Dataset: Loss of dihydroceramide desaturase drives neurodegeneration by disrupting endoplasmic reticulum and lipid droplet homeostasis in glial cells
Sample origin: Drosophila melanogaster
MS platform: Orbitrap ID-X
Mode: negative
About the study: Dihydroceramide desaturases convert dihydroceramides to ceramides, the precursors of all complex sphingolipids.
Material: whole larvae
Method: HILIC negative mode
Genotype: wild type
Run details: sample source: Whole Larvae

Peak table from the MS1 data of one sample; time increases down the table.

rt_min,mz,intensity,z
1.20,120.057,2.0e4,-
1.20,114.936,1.8e4,-
1.20,159.031,1.7e4,-
1.20,179.054,1.4e4,-
1.20,96.009,1.4e4,-
1.20,192.103,1.2e4,-
1.20,123.056,1.2e4,-
1.20,139.051,1.2e4,-
1.20,95.980,4.6e4,-
1.20,137.036,3.4e4,-
1.20,162.023,3.2e4,-
1.20,96.978,3.2e4,-
1.20,192.034,2.8e4,-
1.20,106.041,2.7e4,-
1.20,130.041,2.3e4,-
1.20,129.031,1.5e4,-
1.20,438.263,1.4e4,-
1.20,112.004,1.3e4,-
1.20,225.008,1.3e4,-
1.21,191.083,1.3e5,1
1.21,76.970,1.1e5,-
1.21,167.035,9.7e4,-
1.21,98.025,6.5e4,-
1.21,113.061,1.9e4,-
1.21,222.044,1.9e4,-
1.21,148.040,1.9e4,-
1.21,110.025,1.8e4,-
1.21,150.056,1.4e4,-
1.21,137.024,1.2e4,-
1.22,115.040,1.4e5,-
1.22,178.087,1.1e5,1
1.22,190.051,8.8e4,-
1.22,133.051,7.8e4,-
1.22,202.072,4.5e4,-
1.22,227.129,3.8e4,-
1.22,319.133,2.1e4,-
1.22,433.114,1.4e4,-
1.23,187.109,1.3e5,-
1.23,554.309,1.3e5,1
1.23,160.061,1.2e5,-
1.23,117.056,8.3e4,-
1.23,582.342,8.0e4,1
1.23,400.220,7.8e4,-
1.23,217.119,7.8e4,-
1.23,243.081,6.8e4,-
1.23,355.096,6.3e4,-
1.23,580.326,5.8e4,1
1.23,254.698,5.2e4,-
1.23,840.338,4.7e4,-
1.23,201.113,4.6e4,-
1.23,213.125,4.4e4,-
1.23,221.093,4.1e4,-
1.23,258.146,3.2e4,-
1.23,192.067,3.2e4,-
1.23,342.567,3.0e4,-
1.23,145.051,2.9e4,-
1.23,407.220,2.8e4,-
1.23,222.077,2.7e4,-
1.23,344.035,2.5e4,-
1.23,267.146,2.4e4,-
1.23,201.088,2.4e4,-
1.23,487.649,2.2e4,-
1.23,840.673,2.1e4,-
1.23,345.178,1.9e4,-
1.23,176.039,1.8e4,-
1.23,134.061,1.8e4,-
1.23,409.236,1.7e4,-
1.23,99.045,1.6e4,-
1.23,339.158,1.6e4,-
1.23,173.093,1.5e4,-
1.23,254.080,1.5e4,-
1.23,155.046,1.3e4,-
1.23,219.101,1.3e4,-
1.23,251.104,1.2e4,-
1.23,437.214,1.3e5,-
1.23,556.326,1.1e5,1
1.23,393.059,1.0e5,-
1.23,130.051,1.0e5,-
1.23,252.088,8.8e4,-
1.23,357.088,8.1e4,1
1.23,316.121,7.8e4,-
1.23,231.006,7.1e4,-
1.23,455.318,6.7e4,1
1.23,146.082,6.7e4,-
1.23,528.294,5.7e4,1
1.23,244.130,5.1e4,-
1.23,157.052,4.5e4,-
1.23,388.172,3.4e4,-
1.23,116.035,2.7e4,-
1.23,313.099,2.6e4,-
1.23,748.010,2.4e4,-
1.23,315.124,2.4e4,-
1.23,101.025,2.2e4,-
1.23,199.098,1.9e4,-
1.23,217.108,1.9e4,-
1.23,96.970,1.9e4,-
1.23,215.129,1.7e4,-
1.23,134.008,1.7e4,-
1.23,190.072,1.7e4,-
1.23,201.058,1.5e4,-
1.23,217.083,1.5e4,-
1.23,629.292,1.1e4,-
1.24,221.012,8.7e4,-
1.24,78.959,2.8e4,-
1.24,71.014,2.5e4,-
1.24,688.495,2.1e4,-
1.24,250.039,1.6e4,-
1.24,427.287,1.4e4,-
1.24,127.051,1.2e4,-
1.25,115.021,2.3e4,-
1.25,135.027,1.7e4,-
1.25,259.130,1.3e4,-
1.25,181.051,2.3e4,-
1.26,417.324,1.1e4,-
1.27,292.100,3.2e4,-
1.27,686.479,2.3e4,-
1.27,171.067,2.3e4,-
1.27,146.046,2.2e4,-
1.27,147.030,2.1e4,-
1.27,715.514,1.6e4,-
1.27,740.526,1.4e4,-
1.28,114.020,2.8e4,-
1.28,110.976,2.5e4,-
1.29,185.022,2.8e4,-
1.29,819.560,2.2e4,-
1.29,129.019,1.9e4,-
1.29,141.031,1.7e4,-
1.30,115.004,1.2e4,-
1.31,97.041,8.7e4,-
1.31,844.572,1.5e4,-
1.31,154.026,1.2e4,-
1.32,166.054,8.9e4,-
1.34,97.041,6.9e4,-
1.34,76.970,5.0e4,-
1.34,793.545,1.6e4,-
1.36,99.020,5.4e4,-
1.37,819.561,2.4e4,-
1.38,227.202,1.3e5,-
1.38,790.526,6.2e4,1
1.38,792.540,3.5e4,1
1.38,95.980,3.1e4,-
1.38,764.509,3.0e4,1
1.39,99.020,5.1e4,-
1.40,82.954,1.3e4,-
1.41,128.035,1.2e5,-
1.41,91.022,4.6e4,-
1.41,792.541,3.7e4,-
1.41,820.572,1.2e4,1
1.41,816.542,2.6e4,1
1.41,76.012,1.2e4,-
1.42,87.045,2.0e4,-
1.42,131.035,1.9e4,-
1.43,99.020,5.5e4,-
1.44,764.510,2.4e4,1
1.44,791.529,2.4e4,-
1.44,107.025,2.1e4,-
1.44,793.544,1.3e4,-
1.47,121.041,3.1e4,-
1.49,141.021,3.8e4,-
1.49,96.977,2.1e4,-
1.50,143.108,8.0e4,1
1.50,187.042,5.8e4,-
1.50,115.076,3.5e4,1
1.50,129.092,2.5e4,1
1.51,108.996,1.1e5,-
1.51,144.045,7.9e4,-
1.52,128.035,1.1e5,-
1.52,134.048,1.8e4,-
1.52,82.030,1.5e4,-
1.53,95.980,3.2e4,-
1.54,116.025,5.2e4,-
1.54,90.010,3.8e4,-
1.55,128.035,1.2e5,-
1.55,112.986,3.0e4,-
1.56,188.035,1.7e5,-
1.56,106.041,2.7e4,-
1.56,95.025,2.0e4,-
1.56,764.510,1.7e4,1
1.57,107.025,4.5e4,-
1.57,126.905,3.5e4,-
1.58,92.025,8.6e4,-
1.58,87.010,2.0e4,-
1.58,791.530,1.3e4,-
1.60,108.996,5.9e4,-
1.60,714.509,1.8e4,1
1.60,154.947,1.7e4,-
1.60,819.560,1.3e4,-
1.61,128.035,1.4e5,-
1.61,116.025,7.1e4,-
1.61,165.019,6.1e4,1
1.61,117.929,4.3e4,-
1.61,172.958,1.5e4,-
1.61,258.921,1.4e4,-
1.61,187.042,1.3e5,1
1.61,122.025,5.1e4,-
1.61,157.052,4.4e4,-
1.61,132.020,2.4e4,-
1.63,166.054,1.6e5,-
1.63,141.021,6.5e4,-
1.63,159.031,5.0e4,-
1.63,112.986,4.7e4,-
1.63,106.041,3.3e4,-
1.63,354.228,2.6e4,1
1.63,311.169,2.1e4,1
1.64,110.940,1.3e5,-
1.64,92.025,1.1e5,-
1.64,112.052,5.3e4,-
1.65,130.041,3.4e4,1
1.65,116.934,2.9e4,-
1.66,479.298,1.1e4,-
1.67,157.052,7.1e4,-
1.67,135.971,2.1e4,-
1.67,132.057,1.3e4,-
1.68,166.054,1.7e5,-
1.68,92.025,1.2e5,-
1.68,171.066,3.7e4,-
1.69,122.025,1.5e5,1
1.69,277.123,8.1e4,1
1.69,127.076,1.6e4,-
1.70,128.035,1.4e5,-
1.70,114.936,6.7e4,-
1.70,194.906,1.2e4,-
1.70,115.040,1.1e4,-
1.71,354.228,2.0e4,-
1.71,136.052,1.7e4,-
1.71,148.052,1.5e4,-
1.72,92.025,1.5e5,1
1.72,91.030,1.3e5,-
1.72,111.937,2.5e4,-
1.72,190.051,2.4e4,-
1.72,133.041,2.0e4,-
1.72,190.074,1.5e4,-
1.73,116.025,9.2e4,-
1.73,157.052,7.6e4,-
1.73,107.025,6.3e4,-
1.73,91.022,6.1e4,-
1.73,99.926,6.0e4,-
1.73,117.929,5.6e4,-
1.73,109.942,4.5e4,-
1.73,201.125,4.1e4,1
1.73,96.970,4.0e4,-
1.73,130.041,3.8e4,-
1.73,480.311,2.1e4,-
1.73,110.025,1.9e4,-
1.73,103.004,1.8e4,-
1.73,87.010,1.3e4,-
1.74,137.940,1.7e5,-
1.74,91.030,1.5e5,-
1.74,119.025,7.4e4,-
1.74,76.970,6.9e4,-
1.74,100.023,6.5e4,-
1.74,98.025,4.7e4,-
1.74,106.041,4.3e4,-
1.74,114.056,3.6e4,-
1.74,237.125,2.5e4,-
1.74,96.009,2.5e4,-
1.74,114.934,2.2e4,-
1.74,147.030,2.2e4,-
1.74,112.004,2.2e4,-
1.74,109.041,2.0e4,-
1.74,143.036,1.7e4,-
1.74,142.041,1.6e4,-
1.74,134.036,1.5e4,-
1.74,163.026,1.4e4,-
1.74,635.263,1.3e4,-
1.74,105.046,1.2e4,-
1.74,146.951,1.2e4,-
1.74,92.025,1.6e5,1
1.74,476.280,1.5e5,1
1.74,453.282,1.2e5,1
1.74,114.936,1.1e5,-
1.74,202.079,8.8e4,-
1.74,141.021,8.3e4,-
1.74,144.012,7.6e4,1
1.74,90.010,6.8e4,-
1.74,111.020,6.1e4,-
1.74,159.031,5.4e4,-
1.74,153.023,5.4e4,-
1.74,112.986,5.2e4,-
1.74,281.249,4.0e4,-
1.74,143.035,3.1e4,-
1.74,325.184,2.9e4,-
1.74,120.057,2.6e4,-
1.74,139.938,2.5e4,-
1.74,108.020,2.3e4,-
1.74,74.025,2.3e4,-
1.74,173.488,2.2e4,-
1.74,96.960,2.1e4,-
1.74,88.004,2.1e4,-
1.74,139.051,1.9e4,-
1.74,137.036,1.8e4,-
1.74,120.020,1.8e4,-
1.74,144.057,1.8e4,-
1.74,162.031,1.7e4,-
1.74,118.041,1.7e4,-
1.74,158.036,1.7e4,-
1.74,118.927,1.7e4,-
1.74,144.020,1.4e4,-
1.74,98.967,1.3e4,-
1.74,125.900,1.3e4,-
1.74,391.126,1.2e4,-
1.75,186.114,1.3e5,-
1.75,389.172,1.2e5,1
1.75,121.041,7.6e4,-
1.75,123.045,7.2e4,-
1.75,230.059,6.4e4,-
1.75,556.327,5.6e4,1
1.75,195.079,5.5e4,-
1.75,422.231,4.4e4,-
1.75,582.343,4.2e4,-
1.75,253.218,4.0e4,-
1.75,85.004,3.2e4,-
1.75,145.051,2.7e4,-
1.75,673.386,2.6e4,1
1.75,123.020,2.6e4,-
1.75,210.052,2.2e4,-
1.75,122.036,2.2e4,-
1.75,150.056,2.2e4,-
1.75,201.088,2.1e4,-
1.75,257.078,2.1e4,-
1.75,123.902,2.1e4,-
1.75,205.035,1.6e4,-
1.75,232.056,1.5e4,-
1.75,84.009,1.5e4,-
1.75,425.111,1.4e4,-
1.75,193.075,1.3e4,-
1.75,164.047,1.2e4,-
1.76,217.119,1.2e5,-
1.76,117.019,1.1e5,-
1.76,130.051,1.0e5,-
1.76,213.125,8.2e4,1
1.76,161.009,7.1e4,-
1.76,189.004,5.9e4,-
1.76,647.371,4.4e4,-
1.76,176.072,3.8e4,-
1.76,99.009,3.6e4,-
1.76,153.031,3.4e4,-
1.76,327.101,2.7e4,-
1.76,144.030,2.3e4,-
1.76,285.127,1.8e4,-
1.76,110.036,1.6e4,-
1.76,176.039,1.6e4,-
1.76,102.056,1.6e4,-
1.76,251.104,1.6e4,-
1.76,221.030,1.2e4,-
1.77,424.248,1.7e5,1
1.77,179.035,1.5e5,1
1.77,160.061,1.5e5,-
1.77,71.014,1.3e5,-
1.77,355.097,1.3e5,1
1.77,166.018,1.0e5,-
1.77,138.031,8.2e4,-
1.77,554.312,6.3e4,1
1.77,173.489,6.2e4,-
1.77,172.063,4.4e4,-
1.77,107.050,3.9e4,-
1.77,111.009,3.1e4,-
1.77,580.328,2.3e4,-
1.77,125.036,2.1e4,-
1.77,288.157,1.8e4,-
1.77,218.069,1.6e4,-
1.77,321.147,1.3e4,-
1.77,854.712,1.1e4,-
1.77,221.093,9.4e4,-
1.77,400.220,8.0e4,-
1.77,284.114,7.3e4,-
1.77,153.056,7.2e4,-
1.77,267.147,4.0e4,-
1.77,292.100,3.9e4,-
1.77,263.041,3.7e4,-
1.77,528.297,3.6e4,-
1.77,403.125,3.5e4,-
1.77,208.062,1.9e4,-
1.77,226.055,1.7e4,-
1.77,172.098,1.5e4,-
1.78,131.071,1.6e4,-
1.79,103.040,1.0e5,-
1.79,281.099,1.6e4,-
1.79,221.012,8.6e4,-
1.79,134.047,6.1e4,-
1.79,222.077,3.5e4,-
1.79,258.146,3.2e4,-
1.79,400.221,3.2e4,-
1.79,315.124,1.7e4,-
1.79,268.094,1.4e4,-
1.79,300.136,1.4e4,-
1.79,256.036,1.3e4,-
1.80,252.088,1.6e5,1
1.80,437.215,5.9e4,-
1.80,244.130,5.6e4,-
1.80,316.121,5.0e4,-
1.80,148.040,5.0e4,-
1.80,146.082,2.7e4,-
1.80,115.021,1.6e4,-
1.80,190.072,1.2e4,-
1.81,343.129,2.5e4,-
1.81,339.158,1.6e4,-
1.82,173.489,2.7e4,-
1.82,203.104,1.9e4,-
1.82,281.115,1.5e4,-
